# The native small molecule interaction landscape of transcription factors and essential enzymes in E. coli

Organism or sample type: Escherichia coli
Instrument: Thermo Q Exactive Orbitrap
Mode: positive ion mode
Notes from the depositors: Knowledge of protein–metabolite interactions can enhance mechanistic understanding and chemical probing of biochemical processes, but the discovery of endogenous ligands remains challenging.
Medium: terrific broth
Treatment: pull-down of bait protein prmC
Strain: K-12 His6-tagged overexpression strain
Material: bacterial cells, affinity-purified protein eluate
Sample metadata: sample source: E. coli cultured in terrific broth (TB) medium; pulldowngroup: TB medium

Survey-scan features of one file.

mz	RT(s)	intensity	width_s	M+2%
1060.703	505	3.7e6	6	24
972.650	505	3.6e6	5	20
868.603	505	3.2e6	6	18
1104.729	505	3.0e6	6	20
928.624	505	2.3e6	6	27
1148.754	505	2.2e6	6	27
884.598	505	1.4e6	6	-
1178.819	505	7.6e5	7	-
985.717	505	1.4e5	5	-
1221.836	506	1.1e6	8	-
1134.794	506	9.7e5	7	-
118.087	506	6.7e5	5	-
1090.770	506	5.4e5	7	-
105.138	506	1.3e5	38	-
1058.724	507	1.2e6	6	-
894.649	507	1.1e6	5	-
1102.751	507	9.8e5	6	-
926.645	507	9.0e5	6	-
1030.693	507	7.6e5	6	-
1146.777	507	6.7e5	5	-
1162.770	507	6.1e5	5	-
882.619	507	6.0e5	5	-
1206.795	507	5.0e5	5	-
910.643	507	4.7e5	6	-
1190.802	507	4.5e5	5	-
942.640	507	4.4e5	5	-
1234.829	507	3.8e5	5	-
1250.821	507	3.4e5	8	-
898.614	507	3.2e5	5	-
850.623	508	2.2e6	5	-
866.618	508	1.2e6	6	-
970.672	508	1.1e6	6	-
1074.718	508	1.1e6	6	-
1014.698	508	1.0e6	6	-
1118.744	508	6.3e5	6	-
986.666	508	5.6e5	6	-
762.570	510	6.8e6	6	21
806.596	510	4.2e6	6	13
822.591	510	2.9e6	5	-
1191.836	510	7.7e5	5	-
1103.783	510	5.8e5	5	-
298.346	510	4.7e5	19	-
727.459	510	3.8e5	5	-
1060.758	510	3.2e5	5	-
718.544	511	9.9e6	6	12
734.539	511	4.9e6	7	11
778.565	511	4.6e6	6	12
704.529	511	8.1e5	6	-
683.432	511	6.4e5	7	-
118.088	512	1.7e6	16	-
660.503	512	9.0e5	6	-
674.518	513	1.1e7	6	10
630.492	513	7.9e6	6	10
690.513	513	6.6e6	6	8
646.487	513	5.6e6	6	8
616.477	513	1.2e6	5	-
235.140	513	1.1e6	9	-
595.380	513	1.1e6	6	-
639.406	513	7.6e5	7	-
611.354	513	6.5e5	7	-
487.405	513	3.3e5	14	-
118.152	513	2.9e5	13	-
258.217	513	2.3e5	9	-
602.461	514	3.0e6	6	-
586.466	514	3.0e6	6	-
118.156	514	1.5e6	7	-
118.087	514	1.4e6	6	-
558.435	514	1.3e6	6	-
572.451	514	7.6e5	5	-
223.254	514	7.5e5	28	-
551.354	514	7.0e5	7	-
507.328	514	5.3e5	6	-
199.216	514	2.6e5	9	-
450.319	514	2.4e5	13	-
575.444	515	1.3e6	45	-
235.331	515	1.3e6	6	-
269.185	515	5.2e5	10	-
514.409	515	3.9e5	5	-
285.172	515	3.9e5	50	-
301.214	517	9.3e5	23	-
317.209	517	9.0e5	22	-
487.391	518	2.3e5	7	-
546.436	519	2.5e5	9	-
235.336	520	8.6e5	14	-
333.204	520	4.3e5	33	-
118.259	520	3.4e5	28	-
285.289	521	1.9e6	8	-
732.560	521	5.8e5	8	-
748.554	521	3.6e5	10	-
688.534	522	8.2e5	6	-
238.246	522	5.5e5	20	-
704.529	522	5.3e5	7	-
792.581	522	3.5e5	7	-
166.086	522	3.1e5	23	-
1377.090	522	2.5e5	14	-
321.183	522	2.4e5	16	-
776.586	524	4.6e5	9	-
644.508	524	4.2e5	7	-
118.088	525	2.0e6	19	-
235.142	525	1.4e6	24	-
